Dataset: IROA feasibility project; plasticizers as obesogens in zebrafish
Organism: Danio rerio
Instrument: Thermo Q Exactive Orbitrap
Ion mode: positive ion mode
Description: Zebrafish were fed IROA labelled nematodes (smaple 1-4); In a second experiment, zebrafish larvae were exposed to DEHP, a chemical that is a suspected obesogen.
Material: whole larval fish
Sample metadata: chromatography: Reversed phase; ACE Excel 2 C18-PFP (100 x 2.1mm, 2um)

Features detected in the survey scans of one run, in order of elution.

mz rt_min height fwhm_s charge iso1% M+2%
83.536 8.59 8.0e4 3 - - -
91.524 8.59 1.2e5 12 - - -
102.060 8.59 6.3e4 4 - - -
90.507 8.60 6.1e4 6 - - -
395.410 8.60 6.1e4 35 1 31 -
295.114 8.61 1.4e5 2 1 14 -
290.159 8.61 5.3e4 2 - - -
313.162 8.61 1.9e5 3 1 16 -
311.088 8.61 5.2e4 2 - - -
83.536 8.62 8.8e4 25 - - -
265.104 8.62 6.7e4 3 - - -
168.109 8.65 4.8e4 2 - - -
363.237 8.65 6.9e4 2 1 18 -
125.133 8.65 5.2e4 2 - - -
287.088 8.66 9.1e4 2 1 12 -
355.172 8.66 4.7e4 7 - - -
167.055 8.67 2.4e5 7 - - -
194.080 8.67 7.0e4 2 - - -
90.507 8.67 6.6e4 5 - - -
200.101 8.67 6.1e4 2 - - -
181.122 8.67 5.2e4 3 - - -
77.999 8.67 5.3e4 21 - - -
341.157 8.67 9.0e4 3 1 21 -
144.032 8.67 5.1e4 8 - - -
190.071 8.68 1.8e5 8 - - -
349.114 8.69 7.5e4 3 1 20 -
345.131 8.69 5.5e4 2 1 17 -
90.548 8.70 1.0e5 12 - - -
324.200 8.70 4.5e4 2 - - -
146.096 8.70 4.3e4 3 - - -
283.115 8.70 2.4e5 2 1 15 -
278.159 8.70 9.8e4 2 - - -
271.152 8.70 7.6e4 2 - - -
299.089 8.70 7.1e4 2 - - -
297.129 8.70 5.3e4 6 - - -
70.514 8.70 5.0e4 5 - - -
115.075 8.71 1.1e5 4 - - -
90.506 8.71 7.8e4 3 - - -
212.141 8.72 1.1e5 2 - - -
99.014 8.72 9.2e4 59 - - -
73.532 8.72 7.1e4 2 - - -
164.559 8.72 6.0e4 2 - - -
363.237 8.72 1.7e5 3 1 17 -
153.050 8.72 8.2e4 2 - - -
221.609 8.72 5.5e4 2 2 29 -
201.096 8.72 5.2e4 3 2 25 -
140.055 8.73 5.7e4 14 - - -
361.190 8.73 4.2e4 2 - - -
241.104 8.74 2.1e5 2 1 11 -
181.099 8.74 1.4e5 2 - - -
90.550 8.74 8.2e4 3 - - -
102.062 8.74 6.8e4 3 - - -
285.130 8.74 1.0e5 4 1 17 -
113.059 8.74 9.3e4 3 - - -
219.122 8.74 5.9e4 2 - - -
311.146 8.74 6.7e4 5 1 19 -
119.013 8.74 6.0e4 126 - - -
169.086 8.75 1.2e5 6 1 12 -
155.070 8.75 8.0e4 7 - - -
109.065 8.75 4.5e4 3 - - -
98.014 8.75 9.6e4 141 - - -
147.044 8.75 6.2e4 6 - - -
70.514 8.75 4.8e4 5 - - -
88.076 8.76 1.3e5 54 - - -
83.517 8.77 8.3e4 14 - - -
102.061 8.77 8.2e4 16 - - -
341.157 8.77 5.9e4 3 - - -
153.091 8.78 7.3e4 4 - - -
291.120 8.78 4.2e4 4 - - -
208.096 8.78 2.0e5 2 1 12 -
194.175 8.78 1.6e5 3 1 11 -
142.123 8.78 7.0e4 3 - - -
171.101 8.78 1.3e5 10 1 14 -
111.080 8.78 9.6e4 4 - - -
193.083 8.78 7.2e4 3 - - -
188.128 8.78 6.9e4 3 - - -
130.562 8.79 3.0e5 3 - - -
142.070 8.79 2.4e5 3 - - -
89.507 8.79 2.1e5 6 - - -
121.557 8.79 1.4e5 3 - - -
247.085 8.79 6.3e4 3 - - -
130.086 8.79 5.3e4 4 - - -
201.088 8.79 8.0e4 3 - - -
101.096 8.79 7.7e4 3 - - -
70.514 8.79 5.5e4 3 - - -
145.122 8.79 5.1e4 3 - - -
255.121 8.80 5.1e4 4 - - -
277.104 8.80 5.3e4 3 - - -
90.502 8.81 6.4e4 2 - - -
217.133 8.82 7.4e4 3 - - -
341.193 8.82 5.0e4 2 - - -
83.517 8.83 7.9e4 2 - - -
141.091 8.83 1.1e5 40 - - -
90.503 8.83 1.0e5 8 - - -
345.130 8.83 5.4e4 2 - - -
109.022 8.84 1.0e5 81 - - -
73.532 8.84 7.5e4 12 - - -
324.200 8.84 6.8e4 2 1 9 -
183.101 8.84 5.4e4 4 - - -
313.162 8.85 1.7e5 3 1 16 -
206.081 8.85 1.2e5 2 1 12 -
212.101 8.85 1.2e5 2 - - -
152.036 8.85 5.4e4 3 - - -
197.115 8.86 7.1e4 5 - - -
70.514 8.86 4.2e4 2 - - -
285.130 8.87 1.5e5 2 1 18 -
251.125 8.87 1.1e5 5 1 13 -
211.133 8.87 6.9e4 4 1 8 -
325.161 8.88 4.3e4 3 - - -
202.144 8.88 4.3e4 2 - - -
77.999 8.89 4.7e4 6 - - -
70.514 8.90 4.8e4 6 - - -
82.022 8.90 2.2e5 23 - - -
245.137 8.90 1.4e5 2 1 13 -
295.114 8.90 4.9e4 2 - - -
227.128 8.90 4.3e4 3 - - -
91.524 8.90 1.3e5 20 - - -
90.521 8.90 9.7e4 3 - - -
83.517 8.91 8.2e4 11 - - -
345.152 8.91 6.9e4 2 - - -
297.130 8.91 5.0e4 2 - - -
90.504 8.92 9.4e4 3 - - -
182.190 8.92 4.8e4 3 - - -
89.507 8.92 2.0e5 9 - - -
179.063 8.92 1.1e5 3 1 10 -
102.008 8.92 7.6e4 3 - - -
341.157 8.93 1.5e5 3 1 18 -
269.135 8.93 6.7e4 3 - - -
91.528 8.93 4.1e4 47 - - -
234.133 8.94 1.1e5 2 1 11 -
266.160 8.94 5.7e4 2 - - -
293.135 8.94 5.3e4 9 - - -
201.096 8.94 4.4e4 2 - - -
287.088 8.94 5.4e4 3 1 19 -
363.237 8.94 5.0e4 2 - - -
167.085 8.94 4.4e4 2 - - -
73.532 8.95 8.1e4 4 - - -
253.177 8.95 1.2e5 2 1 13 -
195.174 8.95 5.6e4 2 - - -
177.164 8.95 5.1e4 2 - - -
280.174 8.96 1.0e5 2 1 13 -
263.148 8.96 8.8e4 2 - - -
77.999 8.96 5.3e4 15 - - -
309.226 8.97 1.4e5 4 1 17 -
331.208 8.97 1.2e5 5 1 18 -
102.006 8.97 8.3e4 3 - - -
365.119 8.97 7.7e4 2 1 20 -
285.130 8.97 2.3e5 3 - - -
343.172 8.97 4.7e4 8 - - -
131.533 8.97 4.7e4 2 - - -
90.548 8.98 1.1e5 10 - - -
102.061 8.98 8.9e4 12 - - -
153.054 8.98 1.7e5 10 1 11 -
265.104 8.98 4.8e4 4 - - -
129.127 9.01 1.3e5 7 - - -
363.237 9.01 5.3e4 4 1 24 -
91.024 9.02 2.1e5 141 - - -
94.521 9.02 5.5e4 89 - - -
225.112 9.02 5.3e4 3 - - -
73.532 9.03 7.4e4 7 - - -
89.507 9.04 2.1e5 4 - - -
229.141 9.04 1.9e5 2 - - -
207.158 9.04 3.2e5 3 1 10 -
224.185 9.04 1.2e5 2 1 10 -
102.006 9.04 9.1e4 8 - - -
387.198 9.04 4.5e4 2 - - -
90.549 9.05 8.1e4 2 - - -
329.156 9.05 3.5e5 3 1 15 -
109.022 9.05 9.6e4 4 - - -
130.509 9.05 4.7e4 88 - - -
90.503 9.06 9.7e4 17 - - -
345.227 9.07 9.6e4 5 - - -
221.609 9.07 8.7e4 5 2 35 -
102.062 9.07 7.3e4 5 - - -
83.517 9.07 7.5e4 2 - - -
218.984 9.07 4.6e4 88 - - -
218.138 9.08 1.0e5 2 1 11 -
177.127 9.08 6.9e4 3 1 16 -
343.171 9.08 5.7e4 3 - - -
201.112 9.09 7.6e4 5 - - -
83.037 9.09 6.9e4 23 - - -
90.507 9.09 6.2e4 2 - - -
223.093 9.09 4.7e4 3 - - -
90.550 9.10 6.9e4 2 - - -
183.101 9.10 1.4e5 3 1 15 -
83.517 9.10 8.2e4 3 - - -
89.507 9.11 2.0e5 4 - - -
239.088 9.11 4.6e4 3 - - -
70.514 9.11 5.2e4 11 - - -
363.237 9.11 4.6e4 2 - - -
399.199 9.12 6.5e4 3 1 20 -
73.532 9.13 7.4e4 3 - - -
272.148 9.14 4.9e4 4 - - -
82.022 9.15 2.1e5 2 - - -
248.111 9.15 1.5e5 3 1 20 -
236.110 9.15 1.0e5 2 1 21 13
277.104 9.15 9.5e4 6 1 15 -
255.122 9.15 5.5e4 7 - - -
211.135 9.15 5.1e4 3 - - -
256.129 9.15 2.9e5 3 - - -
202.122 9.15 1.7e5 3 1 21 13
90.549 9.15 9.9e4 9 - - -
190.105 9.15 6.1e4 2 - - -
244.128 9.16 2.2e5 2 - - -
197.120 9.16 9.2e4 2 - - -
113.059 9.16 8.5e4 3 - - -
177.060 9.16 7.1e4 3 - - -
162.055 9.16 6.4e4 2 - - -
83.517 9.17 9.1e4 3 - - -
387.198 9.18 1.2e5 3 1 19 -
291.120 9.18 5.6e4 5 - - -
88.076 9.18 1.3e5 36 - - -
337.162 9.18 4.3e4 4 - - -
177.127 9.19 2.0e5 3 1 15 -
269.135 9.19 9.1e4 10 1 20 -
345.152 9.19 7.5e4 3 - - -
167.107 9.19 4.1e4 4 - - -
73.532 9.19 7.3e4 6 - - -
102.007 9.20 9.1e4 8 - - -
83.517 9.20 8.0e4 8 - - -
82.022 9.21 2.0e5 3 - - -
177.148 9.21 7.0e4 3 - - -
265.082 9.21 5.7e4 2 - - -
249.109 9.21 4.6e4 3 - - -
199.130 9.21 9.4e4 3 - - -
91.524 9.21 1.2e5 16 - - -
96.526 9.21 5.3e4 88 - - -
227.128 9.22 5.9e4 4 - - -
209.117 9.22 4.5e4 3 - - -
219.138 9.23 6.7e4 3 - - -
157.122 9.23 4.2e4 3 - - -
134.546 9.23 7.5e4 2 - - -
139.111 9.23 4.4e4 6 - - -
143.551 9.24 3.0e5 2 - - -
125.096 9.24 2.9e5 2 1 9 -
211.094 9.24 7.5e4 3 - - -
277.141 9.24 5.2e4 3 - - -
251.185 9.24 5.0e4 2 - - -
143.106 9.24 9.8e4 3 1 12 -
268.085 9.24 6.6e4 3 - - -
175.573 9.24 4.8e4 2 - - -
82.019 9.24 5.0e4 5 - - -
293.076 9.24 4.9e4 2 - - -
73.532 9.25 7.5e4 1 - - -
339.140 9.25 4.7e4 6 - - -
131.533 9.27 5.1e4 1 - - -
95.044 9.27 1.2e5 89 - - -
102.061 9.28 8.9e4 8 - - -
90.548 9.28 1.0e5 20 - - -
343.172 9.28 4.5e4 4 - - -
73.532 9.29 7.1e4 6 - - -
155.106 9.30 1.3e5 3 1 12 -
195.099 9.30 9.6e4 3 1 15 -
109.101 9.30 1.6e5 2 1 11 -
127.112 9.30 1.0e5 3 1 10 -
173.117 9.30 7.0e4 3 - - -
147.062 9.30 6.1e4 3 - - -
279.120 9.30 2.5e5 4 1 15 -
274.165 9.30 1.4e5 3 1 14 -
295.095 9.31 5.2e4 4 - - -
257.136 9.31 5.1e4 4 - - -
70.514 9.31 4.6e4 12 - - -
327.141 9.32 5.2e4 8 - - -
267.120 9.32 9.7e4 5 1 20 -
102.008 9.34 9.3e4 2 - - -
83.517 9.34 8.1e4 2 - - -
83.037 9.34 6.0e4 3 - - -
205.059 9.35 9.6e4 2 - - -
155.047 9.35 4.4e4 3 - - -
90.507 9.35 7.0e4 15 - - -
139.075 9.36 5.7e4 4 - - -
152.947 9.36 5.9e4 88 - - -
241.068 9.36 5.5e4 2 - - -
236.185 9.37 2.4e5 3 1 13 -
73.065 9.37 2.3e5 3 1 8 -
144.559 9.37 1.2e5 3 - - -
156.067 9.37 1.0e5 3 2 21 -
222.170 9.37 8.9e4 3 - - -
186.019 9.37 6.8e4 88 - - -
159.065 9.37 5.5e4 2 - - -
236.112 9.37 4.2e4 2 - - -
201.112 9.37 9.0e4 4 - - -
135.554 9.37 5.7e4 3 - - -
83.038 9.38 5.3e4 1 - - -
256.169 9.39 4.4e4 3 - - -
83.517 9.39 8.2e4 3 - - -
83.536 9.39 7.8e4 9 - - -
82.022 9.40 2.2e5 16 - - -
89.507 9.40 2.0e5 9 - - -
73.532 9.40 8.1e4 5 - - -
97.991 9.40 1.7e5 223 - - -
251.124 9.41 1.6e5 2 1 12 -
246.169 9.41 4.5e4 2 - - -
251.162 9.42 1.5e5 2 1 14 -
211.169 9.42 6.4e4 2 - - -
70.514 9.42 5.1e4 36 - - -
89.507 9.43 2.0e5 1 - - -
195.138 9.44 4.7e4 5 - - -
309.167 9.44 4.3e4 7 - - -
109.022 9.45 9.7e4 56 - - -
102.007 9.45 9.3e4 3 - - -
90.503 9.45 8.8e4 2 - - -
283.094 9.45 4.6e4 3 - - -
114.497 9.45 4.4e4 11 - - -
267.120 9.45 2.4e5 3 1 13 -
262.165 9.45 7.2e4 2 - - -
127.075 9.45 7.2e4 3 - - -
90.506 9.46 7.4e4 3 - - -
89.507 9.46 1.8e5 2 - - -
83.517 9.47 8.3e4 2 - - -
183.101 9.47 5.5e4 18 - - -
249.109 9.47 4.2e4 5 - - -
198.149 9.48 9.8e4 2 1 15 -
193.973 9.48 4.9e4 87 - - -
89.507 9.48 1.8e5 2 - - -
216.159 9.48 1.5e5 2 1 12 -
345.227 9.48 9.3e4 2 1 20 -
384.295 9.48 7.7e4 5 - - -
367.269 9.48 6.4e4 4 1 19 -
82.019 9.48 5.0e4 2 - - -
185.023 9.48 1.7e5 89 - - -
389.251 9.48 6.3e4 5 1 21 -
155.059 9.48 4.2e4 5 - - -
239.125 9.49 1.8e5 5 1 15 -
184.115 9.49 8.6e4 4 - - -
82.022 9.50 2.2e5 1 - - -
102.006 9.51 9.2e4 5 - - -
276.144 9.51 4.1e4 2 - - -
327.216 9.52 5.7e4 3 1 26 -
77.999 9.53 5.3e4 45 - - -
83.037 9.54 5.9e4 11 - - -
83.517 9.55 7.9e4 2 - - -
89.507 9.55 2.0e5 3 - - -
102.063 9.55 8.8e4 5 - - -
214.122 9.55 4.7e4 3 - - -
427.227 9.55 4.5e4 3 - - -
102.007 9.56 9.3e4 5 - - -
90.504 9.56 8.9e4 9 - - -
83.517 9.58 9.1e4 3 - - -
184.123 9.58 5.5e4 39 2 29 -
130.522 9.58 5.8e4 88 - - -
227.128 9.59 6.6e4 3 - - -
106.029 9.59 5.5e4 77 - - -
130.159 9.59 4.9e4 3 - - -
83.536 9.60 8.3e4 29 - - -
240.193 9.61 6.4e4 2 - - -
174.185 9.61 1.3e5 2 - - -
471.256 9.61 6.2e4 3 - - -
90.549 9.62 9.9e4 9 - - -
102.061 9.62 9.9e4 11 - - -
179.106 9.62 5.3e4 4 - - -
463.238 9.62 4.8e4 3 1 33 -
305.123 9.62 1.9e5 2 1 17 -
349.114 9.62 5.1e4 2 - - -
82.022 9.63 2.1e5 4 - - -
169.086 9.63 9.9e4 8 1 10 -
295.151 9.63 9.2e4 3 1 14 -
104.532 9.63 4.4e4 89 - - -
99.014 9.64 7.1e4 11 - - -
82.022 9.65 2.3e5 2 - - -
111.537 9.65 1.0e5 199 - - -
73.532 9.65 7.8e4 8 - - -
281.135 9.65 5.8e4 4 1 10 -
345.227 9.65 4.8e4 3 1 22 -
83.517 9.65 8.0e4 2 - - -
161.096 9.66 1.3e5 3 1 14 -
83.517 9.67 8.2e4 2 - - -
102.006 9.68 8.8e4 1 - - -
90.502 9.68 7.1e4 1 - - -
251.088 9.69 5.4e4 2 - - -
246.133 9.69 5.0e4 2 - - -
229.107 9.69 4.9e4 3 - - -
99.014 9.69 6.8e4 2 - - -
147.062 9.70 1.2e5 17 - - -
143.106 9.70 8.1e4 4 - - -
297.166 9.70 5.7e4 4 - - -
281.100 9.70 4.7e4 2 - - -
137.096 9.70 4.3e4 9 - - -
125.096 9.70 6.2e4 7 - - -
295.150 9.71 2.2e5 2 1 17 -
82.022 9.71 2.0e5 3 - - -
102.007 9.71 9.7e4 5 - - -
90.505 9.71 8.9e4 11 - - -
214.122 9.71 6.4e4 3 - - -
325.124 9.71 4.9e4 4 - - -
233.174 9.71 1.6e5 4 1 15 -
155.106 9.71 1.4e5 20 - - -
255.156 9.71 1.4e5 4 1 15 -
176.107 9.72 7.0e4 2 - - -
135.554 9.72 5.9e4 11 - - -
83.037 9.72 6.3e4 10 - - -
82.022 9.73 2.0e5 2 - - -
325.160 9.73 1.2e5 3 1 17 -
337.161 9.73 5.0e4 6 - - -
253.141 9.74 5.6e4 6 1 19 -
155.090 9.74 4.2e4 2 - - -
337.126 9.74 5.1e4 3 - - -
89.507 9.75 1.9e5 8 - - -
99.014 9.75 6.9e4 8 - - -
102.509 9.75 4.4e4 13 - - -
